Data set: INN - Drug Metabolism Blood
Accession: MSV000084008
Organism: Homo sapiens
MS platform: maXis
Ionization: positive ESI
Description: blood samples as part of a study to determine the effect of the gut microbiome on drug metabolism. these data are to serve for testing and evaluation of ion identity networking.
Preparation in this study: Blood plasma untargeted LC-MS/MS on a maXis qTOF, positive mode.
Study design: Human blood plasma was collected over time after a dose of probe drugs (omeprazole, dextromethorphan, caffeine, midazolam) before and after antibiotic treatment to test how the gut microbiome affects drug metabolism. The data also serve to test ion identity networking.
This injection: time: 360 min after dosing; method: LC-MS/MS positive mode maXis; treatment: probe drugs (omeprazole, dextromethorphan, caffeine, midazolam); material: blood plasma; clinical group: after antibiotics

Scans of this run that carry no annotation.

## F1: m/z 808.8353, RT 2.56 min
strong (>30%): 808.8310
medium (5-30%): 645.3311 445.2557 614.2084 758.4096 244.0958 175.1214 666.8599 388.2371 759.8395 371.1133 574.2934 760.3415 354.0945

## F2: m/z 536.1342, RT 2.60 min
strong (>30%): 360.1008 536.1340
medium (5-30%): 361.1023 327.1104 362.0929 212.0403 149.0648 506.9176 360.0156 396.1598 205.1235 245.0512 422.7906 516.2357

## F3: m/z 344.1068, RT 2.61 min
strong (>30%): 344.1089
medium (5-30%): 149.0709 296.1036 329.0222 178.0361 198.0594 286.9573 243.1056 329.0612
weak (<5%): 143.9745 139.0750 279.1037 254.0931 181.0406

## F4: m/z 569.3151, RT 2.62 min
strong (>30%): 569.3174
medium (5-30%): 179.1579 396.1071 368.0927 134.0454 267.9785 284.9492
weak (<5%): 375.9959 487.3137 130.1041 530.0102 441.1657 363.9796 517.2096

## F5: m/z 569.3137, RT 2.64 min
strong (>30%): 569.3161
medium (5-30%): 281.0265 509.2358 441.9973 380.1133 525.3029 464.9062 516.1193 373.1042 413.9748 522.1448 242.0612
weak (<5%): 239.0909 384.9621

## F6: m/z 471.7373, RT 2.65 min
strong (>30%): 86.0957 132.1029
medium (5-30%): 296.1515 324.1473 325.1480 397.1813 245.1889 87.0996 306.1207 341.1471 406.1874 251.1336 307.1182 297.1488

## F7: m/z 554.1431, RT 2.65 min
strong (>30%): 554.1506 404.0639 378.1104
medium (5-30%): 281.1193 228.0308 296.1446 150.0746 198.0716 379.1129 196.0962 179.0256 460.7205 428.1490 360.0857

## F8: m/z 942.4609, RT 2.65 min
strong (>30%): 942.4690
medium (5-30%): 296.1486 453.1822 699.2860 350.0582 540.3325 201.1220 579.0046 663.0745 720.5482 721.6904 605.2580 770.8854 326.1626

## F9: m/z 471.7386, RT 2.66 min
strong (>30%): 86.0956 132.1029
medium (5-30%): 245.1850 296.1529 324.1469 397.1893 133.1058 306.1206 349.6552 463.2340
weak (<5%): 341.1471 453.1890 246.1881 350.1567

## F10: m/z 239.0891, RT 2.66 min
strong (>30%): 239.0905
medium (5-30%): 232.8806 174.0923 180.9824 203.9678 208.1988 179.0723

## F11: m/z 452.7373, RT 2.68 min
strong (>30%): 263.1407 435.3335 452.7377 326.2903 362.1882 210.1496 436.3394 431.8998 165.1008 221.1548 140.0702 84.0422 192.1204 138.0517

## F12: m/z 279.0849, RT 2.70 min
strong (>30%): 279.0884
medium (5-30%): 169.0225 242.0153 193.9358 185.9476 228.0558 260.1317 262.1262 233.0429 251.0569 209.1379 202.9197 168.9822 261.0731
